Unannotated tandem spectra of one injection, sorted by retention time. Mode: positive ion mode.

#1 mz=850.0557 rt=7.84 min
850.0432:563 809.0022:565 807.9989:999 675.9818:147 581.9953:169 523.9578:189 471.9558:164 436.9405:132 409.2795:137 330.9839:147 239.1276:152 234.9592:227 225.1151:127 205.0762:167

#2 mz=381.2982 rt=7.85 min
381.2931:999 379.2427:84 379.1452:40 343.2076:50 323.1407:60 298.1154:70 263.1663:48 235.0500:46 210.0814:43 206.1105:37 127.1089:78 126.0640:62

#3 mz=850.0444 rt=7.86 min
850.0451:453 809.0112:257 807.9954:999 675.9917:156 493.9754:120 462.9757:128 446.1270:186 411.9398:183 397.2989:177 355.2854:156 319.9309:183 246.9185:136 229.9252:199 81.0683:213

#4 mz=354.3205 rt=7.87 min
354.3195:999 349.3098:154 333.3050:182 331.3046:482 331.1514:206 330.2901:143 327.3224:199 321.2844:213 313.2922:335 177.0136:192 172.0869:280 117.0705:171 95.0838:241 77.0050:185

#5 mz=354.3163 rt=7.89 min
354.3186:822 346.3057:182 332.2960:209 331.2982:999 314.2890:159 313.2817:127 293.1451:130 289.2491:167 283.2440:122 173.1288:122 164.1156:145 135.0888:189 125.0564:179 96.0144:207

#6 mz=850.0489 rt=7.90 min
850.0429:336 847.5687:87 809.0095:194 807.9951:999 675.9702:106 648.9763:75 563.9557:93 451.9607:93 423.1679:75 372.1607:75 344.2668:127 286.0746:77 278.1554:85 241.9552:98

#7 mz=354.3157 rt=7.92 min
354.3136:899 352.2179:239 333.3032:256 332.2971:218 331.3004:999 314.2939:133 313.2908:755 289.2502:141 253.1575:144 239.2449:180 235.1236:159 231.1415:153 147.0781:324 86.0604:239

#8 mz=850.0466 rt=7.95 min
850.0582:579 835.6117:170 808.9978:173 807.9957:999 723.4933:126 675.9859:365 412.9546:212 407.2386:123 319.9383:207 271.9348:183 215.0912:141 189.0487:126 175.9892:173 161.0276:131

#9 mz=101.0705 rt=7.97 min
101.0734:999 100.1137:286

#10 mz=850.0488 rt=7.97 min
850.0523:354 809.0189:198 808.0082:999 694.0005:144 675.9892:131 655.9802:129 563.9667:140 431.9374:148 319.9398:118 292.9135:150 291.9371:125 283.1019:125 228.9006:125 154.1250:161

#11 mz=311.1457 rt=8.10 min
309.1539:852 309.1261:764 291.2630:705 271.2868:778 270.2784:999 253.1354:543 237.1166:397 97.0977:588

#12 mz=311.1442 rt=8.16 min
311.1476:999 309.1933:147 295.2268:322 292.9896:256 291.1518:383 275.1175:123 271.2726:346 271.1624:284 270.2767:459 239.1186:279 137.0948:379 123.0386:303

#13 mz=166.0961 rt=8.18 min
166.0957:999 124.0869:159

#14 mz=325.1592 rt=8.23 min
309.2344:169 307.1927:175 306.1911:216 303.7823:73 303.2859:99 286.2730:193 285.2799:999 285.1328:82 282.2751:96 278.2142:152 267.2633:143 261.0849:114 227.1967:196 97.1023:149

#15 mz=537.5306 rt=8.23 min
481.0044:89 464.8509:138 300.3048:140 299.3058:303 295.1413:104 283.2783:377 282.2795:999 281.2998:240 279.1216:83 254.2463:95 177.1595:93 173.1108:100 145.0847:121 137.1411:93

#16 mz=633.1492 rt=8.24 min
633.1490:999 631.4257:63 600.4001:73 403.1984:72 373.0905:142 372.1045:56 357.0648:69 320.3265:56 315.0891:56 300.0815:56 225.0518:69 223.0642:141 95.0844:57 87.0425:78

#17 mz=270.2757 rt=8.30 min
163.0975:750 141.1254:999 93.0753:846

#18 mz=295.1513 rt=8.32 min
295.1504:999 293.2310:194 293.1325:186 279.2252:87 255.2301:190 237.2179:241 163.1421:229 160.1242:241 137.1333:197

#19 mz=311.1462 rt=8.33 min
311.1439:999 309.1644:154 309.1303:528 271.2816:166 271.2478:115 270.2764:83 265.2474:144 253.0983:166 208.1051:54 183.0662:80 177.1085:230 161.0986:240

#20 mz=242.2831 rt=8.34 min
242.2831:999 242.2563:51 242.1048:111 241.1239:61

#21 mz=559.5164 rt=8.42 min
559.5101:999 557.4435:274 556.3705:148 503.3987:130 421.2365:215 400.3631:204 330.2890:218 319.2159:246 279.1909:141 241.2535:218 226.1029:148 223.2034:229 142.9496:204 101.0607:193

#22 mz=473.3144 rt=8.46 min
473.3210:800 471.3324:285 471.2223:105 418.2589:366 417.2481:535 363.1975:128 362.2255:76 362.1943:284 361.1886:999 305.1344:258 249.0645:479 210.0790:79 137.0558:73 80.9478:83

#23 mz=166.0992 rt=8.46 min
166.0982:999 120.0602:45

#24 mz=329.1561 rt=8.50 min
329.1552:999 327.2433:106 327.1329:83 312.2192:88 284.8153:149 270.2845:52 255.1267:178 238.8459:153 197.0968:83 197.0805:72 97.0627:130

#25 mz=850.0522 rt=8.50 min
850.0465:414 810.0310:142 809.0023:298 808.0074:999 635.9661:144 563.9731:121 413.2193:114 319.9413:130 301.0595:134 276.9815:134 124.0839:140 122.0976:130 109.0634:116 98.0679:108

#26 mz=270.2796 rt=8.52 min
270.2759:999 215.0930:386 208.0677:201 181.0838:294 162.1016:222 141.0909:201 111.1176:189

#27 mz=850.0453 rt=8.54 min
850.0444:660 809.0211:391 808.0116:999 695.9820:130 451.9563:154 444.3571:125 363.1947:148 359.9461:138 320.9149:140 319.9352:290 318.9175:144 225.9753:148 204.1529:167 192.1077:154

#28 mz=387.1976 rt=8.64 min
387.1939:999 385.2505:113 367.2077:106 346.1032:65 339.3492:148 311.2202:92 299.0542:42 255.1426:145 239.0828:37 169.1244:138 165.1043:201 87.0395:159

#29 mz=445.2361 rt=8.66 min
445.2362:999 443.3333:110 443.2939:196 443.2328:278 429.0890:191 309.2421:127 267.0508:133 251.0619:92 241.1128:150 238.1136:107 226.0428:125 195.1071:184 173.0825:133 149.0638:138

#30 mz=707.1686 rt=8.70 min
707.1713:999 447.1209:88 445.1227:155 431.1024:94 373.0932:92 372.0658:71 371.1028:202 357.0748:126 356.0698:94 355.0759:129 299.0545:80 223.0590:93 173.1165:87 87.0426:76

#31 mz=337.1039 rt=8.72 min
337.1028:999 335.2122:20 321.3198:29 319.3390:16 293.0706:17 279.1533:17 278.1199:14 275.1248:12 253.0880:19 123.0733:22 114.0931:13 111.1166:46 110.1023:15 95.0811:14

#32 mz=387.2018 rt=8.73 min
385.3386:245 385.2441:392 385.1807:999 341.1990:264 340.3581:274 339.3471:323 311.2924:382 234.1054:157 183.0644:568 121.0977:372

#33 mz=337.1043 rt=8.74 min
337.1045:999 335.2639:38 335.2271:29 335.1734:24 322.3222:26 291.1947:17 279.2758:21 207.2070:19 191.0715:15 181.1582:24 164.8671:15 156.1439:30 107.0846:24 100.0752:17

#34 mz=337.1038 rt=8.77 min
337.1032:999 335.2188:55 335.1835:70 335.1473:36 321.3104:61 300.1607:35 296.3290:28 277.1768:30 265.1076:40 243.1222:36 239.1208:34 167.0790:30 127.0530:36 97.1027:44

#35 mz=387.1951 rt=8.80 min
387.1983:999 385.2878:278 385.2510:545 385.1752:275 353.1461:155 348.0005:92 344.0187:105 341.1949:136 334.2819:168 251.0871:150 223.1013:178 210.1165:107 136.1238:236 117.9592:184

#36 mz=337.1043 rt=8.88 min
337.1033:999 335.2076:39 322.3168:23 321.3209:41 308.8996:24 303.2996:27 279.1559:24 261.2525:45 251.1659:46 219.1693:49 149.1354:47 149.0566:56 125.1363:75 123.0429:48

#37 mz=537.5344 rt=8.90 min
537.5294:653 495.2942:182 490.8295:198 478.3009:256 445.2853:174 421.2451:288 365.1632:309 309.1030:645 299.3026:431 283.2822:225 282.2759:999 281.3014:240 253.0387:293 87.0461:182

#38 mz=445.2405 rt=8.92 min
445.2440:999 443.3470:295 443.2983:169 443.2159:279 443.1923:263 425.2737:216 359.0557:220 343.0986:197 295.1867:173 282.2643:220 216.1615:268 171.1032:236 141.1632:193 101.0609:236

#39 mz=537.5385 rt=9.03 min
349.2289:153 310.3152:264 309.8081:130 309.1008:178 307.1913:143 300.3052:615 299.3108:221 283.2776:141 282.2776:999 281.3088:138 279.1591:186 253.2610:141 239.1550:166 113.0577:163

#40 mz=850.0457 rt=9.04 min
850.0458:519 809.0058:193 808.0030:999 676.9973:49 675.9780:139 659.7136:50 590.3706:50 563.9631:84 523.9593:50 431.9413:60 339.9555:55 319.9318:60 157.1190:51 117.0931:118

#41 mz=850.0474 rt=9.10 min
850.0441:319 847.5918:84 809.0085:98 808.0007:999 696.0123:69 675.9809:161 543.9890:75 471.9799:63 412.9476:73 411.9445:66 349.0110:69 299.9272:132 285.0112:61 267.9905:64

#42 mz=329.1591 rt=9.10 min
329.1609:999 327.2468:163 327.1681:192 327.0698:115 311.2156:122 311.1953:163 269.2619:227 265.2489:110 256.1269:119 255.1219:122 251.0028:207 209.1091:141 115.0687:168 97.0601:144

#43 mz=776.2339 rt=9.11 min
776.2316:324 693.9982:516 445.1155:485 373.0837:378 371.1020:999 359.0317:324 356.0649:307 355.0734:786 299.0574:921 297.0826:353 285.0051:299 223.0650:588 117.0937:291 87.0423:338

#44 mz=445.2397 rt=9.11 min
445.2397:999 443.3418:109 431.1058:234 430.0945:130 427.1917:88 413.2616:114 402.3750:99 380.3801:95 360.3196:85 359.0287:151 285.1224:151 152.0995:185 149.0443:137 128.0635:104

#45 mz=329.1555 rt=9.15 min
329.1550:999 313.2026:70 311.1670:60 291.2041:65 255.1294:46 251.1627:134 242.0920:77 209.0717:55 179.1071:100 141.1589:110 98.9845:62

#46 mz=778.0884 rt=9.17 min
778.0823:422 737.5208:175 736.0276:212 693.9887:999 541.9582:229 507.4418:200 489.2211:200 373.0925:210 355.0678:173 297.0851:210 245.9230:217 203.1261:441 117.0637:195 86.0985:180

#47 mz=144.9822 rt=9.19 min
144.9812:999 121.9627:306

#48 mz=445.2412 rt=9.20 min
445.2412:999 443.3323:234 443.2872:86 431.0861:88 399.2359:82 361.1530:103 221.1524:127 208.0343:117 199.1062:113 171.1028:86 144.0725:86 115.0791:111 114.1367:146 83.0471:158

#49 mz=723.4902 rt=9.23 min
685.4331:99 665.4602:124 664.4604:412 663.4565:999 608.3932:187 607.3938:479 552.3273:107 551.3318:278 496.2700:203 495.2679:543 440.1972:107 439.2010:335 383.1396:219 327.0828:129

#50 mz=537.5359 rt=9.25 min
537.5411:599 521.2352:125 431.3189:109 364.8005:115 307.1095:196 299.3077:218 284.2858:358 283.2780:289 282.2790:999 281.2966:172 261.1683:105 253.0506:113 250.1463:105 107.0807:144

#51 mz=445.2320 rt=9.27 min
443.3447:999 443.2760:384 429.3319:198 429.1159:409 426.2086:403 393.2462:285 281.1066:217 249.1472:453 237.1204:323 149.0452:279 149.0210:428 111.0860:732

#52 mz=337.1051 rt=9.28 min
337.1070:999 321.3093:181 319.2692:107 285.2635:158 278.1785:165 265.1258:91 255.2573:112 240.2386:147 229.1161:129 223.2018:112 176.1487:116 166.1417:156 85.0310:163 83.0837:129

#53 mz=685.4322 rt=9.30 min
685.4279:999 682.6285:69 646.5132:90 643.5654:88 427.3941:79 415.2692:94 311.1825:81 298.1046:116 292.0400:88 291.2144:69 255.1481:133 239.0989:114 121.9532:75 117.0958:111

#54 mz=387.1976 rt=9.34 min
387.1997:999 385.3624:89 385.2875:255 385.2505:125 351.2202:94 339.3474:89 293.1609:115 255.1258:127 227.0270:117 217.1421:93 179.1139:115 174.9858:87 124.0869:118 111.0444:146

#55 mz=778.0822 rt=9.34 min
736.0483:347 712.6082:245 694.9970:396 693.9786:999 607.3860:219 561.9694:260 433.0802:215 331.0057:226 317.9320:392 277.9294:271 226.9108:283 173.1529:324 158.1245:275 117.0856:302

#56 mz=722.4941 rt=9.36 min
665.4633:157 664.4442:706 663.4520:999 661.3607:130 608.4069:206 607.3870:757 552.3389:155 551.3249:633 496.2759:419 495.2660:750 439.2130:313 383.1364:478 327.0752:406 118.0938:136

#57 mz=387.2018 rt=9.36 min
387.2010:999 385.2919:221 385.2579:400 385.1801:80 341.1928:186 340.3474:139 327.2107:162 325.2007:122 313.2249:134 311.2237:117 183.1010:127 177.0887:102 155.1023:144 98.9889:132

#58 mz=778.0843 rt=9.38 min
778.0878:389 736.0352:310 693.9922:999 663.4634:193 602.5468:196 523.3779:245 495.2799:217 351.2474:255 337.9449:265 287.9983:224 285.0269:203 285.0021:296 235.9648:234 175.1350:303

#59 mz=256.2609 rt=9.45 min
239.1532:350 238.2193:412 237.1854:432 197.1156:309 183.1357:556 167.1117:999 102.0895:638 96.0871:196 89.0465:432

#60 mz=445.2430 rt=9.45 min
445.2437:999 443.3136:94 442.9977:86 399.2545:138 399.2428:83 385.2174:193 153.8536:50 101.0608:130

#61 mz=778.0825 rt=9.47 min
778.0845:436 760.7251:138 736.0399:244 693.9905:999 561.9836:183 561.9427:110 522.5314:134 521.9619:114 496.8583:127 461.0038:116 295.9350:166 233.1758:228 117.0939:110 116.0859:143

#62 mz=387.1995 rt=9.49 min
387.1996:999 385.2907:90 385.1866:190 369.2552:75 341.3486:86 341.1949:73 329.2048:121 253.1354:125 249.1436:123 220.1006:129 215.1702:190 147.1174:153 109.1075:97 104.0690:108

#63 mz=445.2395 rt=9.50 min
445.2394:999 443.3308:534 431.0840:77 430.0851:144 421.9846:144 399.2481:141 359.0282:151 253.2877:105 183.2073:149 167.1067:87 165.0855:105

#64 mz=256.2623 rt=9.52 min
219.2042:689 211.0891:189 196.0698:455 158.1873:655 137.0869:689 129.1301:500 111.0757:389 88.0793:999

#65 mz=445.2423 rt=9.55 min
445.2379:999 443.3407:467 430.0860:95 399.2440:254 392.1571:87 387.1762:205 382.7713:91 359.0249:422 355.1938:281 332.1780:198 235.1685:148 208.1144:42 151.1488:247

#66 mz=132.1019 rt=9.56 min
132.1008:999 86.0956:679

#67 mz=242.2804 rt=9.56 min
242.2842:999 225.1503:221 214.1992:152 180.1803:369 135.1085:48 98.0585:269

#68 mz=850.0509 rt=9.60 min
850.0463:553 809.0106:275 808.0020:999 695.9853:114 675.9754:182 543.9557:60 471.9667:66 451.9540:71 429.0876:102 411.9249:90 348.9716:63 319.9351:63 285.0072:98 115.0745:58

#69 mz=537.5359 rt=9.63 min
537.5422:774 408.7956:121 299.3008:666 284.2906:165 283.2892:514 282.2799:999 281.2941:244 272.2707:139 254.2397:121 219.1236:115 215.1373:207 152.0857:113 133.0848:160 111.1194:228

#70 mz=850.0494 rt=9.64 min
850.0376:533 810.0032:50 809.0052:183 807.9935:999 695.9847:38 675.9763:160 655.9810:78 563.9707:89 543.9587:137 451.9570:38 431.9544:68 248.9129:65 245.9359:104 113.0604:48

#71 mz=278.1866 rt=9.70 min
278.1891:999 259.1599:186 235.1709:209 233.1356:174 231.1093:217 223.1229:186 201.0488:253 139.9849:51 119.0900:399

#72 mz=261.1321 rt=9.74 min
242.1104:999 233.8914:176 201.1469:742 169.0901:959 161.0987:756

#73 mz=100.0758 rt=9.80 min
100.1165:90 100.0757:999 99.0540:227

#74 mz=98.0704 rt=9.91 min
98.3684:19 98.0701:999 97.0776:135

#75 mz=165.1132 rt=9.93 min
165.1106:999 150.0719:50 149.0801:62 148.0898:16 124.0851:62 108.0662:22 107.0635:59

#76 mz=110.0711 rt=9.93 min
110.0711:999 109.0787:103

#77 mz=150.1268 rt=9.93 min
150.1251:999 136.0936:100 109.0708:80 91.0547:179

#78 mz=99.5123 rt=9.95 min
97.9513:485 97.0092:999 94.9417:447 92.9438:295 89.0028:704 88.0026:485

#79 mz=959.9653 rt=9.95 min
959.9633:999 885.7238:28 781.5183:32 667.9692:39 534.0445:25 423.0853:32 394.1384:26 376.0771:21 342.8658:25 316.9552:32 301.8612:37 284.9247:31 272.1079:22 113.0822:67

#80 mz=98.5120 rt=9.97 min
97.0073:999 96.0091:313 90.9432:255 89.0058:506 88.0047:475 87.0008:269

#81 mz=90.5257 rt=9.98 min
88.0211:482 87.0042:999 82.0139:91 77.9992:316

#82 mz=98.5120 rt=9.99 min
96.0084:47 95.1179:22 90.9456:40 90.0022:57 89.0056:59 87.0036:999 85.9774:40 77.9994:72

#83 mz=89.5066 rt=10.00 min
87.0044:999 81.9379:76 77.9995:74

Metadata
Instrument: maXis
Study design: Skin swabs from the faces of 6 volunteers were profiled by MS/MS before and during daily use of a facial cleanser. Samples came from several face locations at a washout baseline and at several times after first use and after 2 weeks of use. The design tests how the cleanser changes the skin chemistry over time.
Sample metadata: run type: blank
Title: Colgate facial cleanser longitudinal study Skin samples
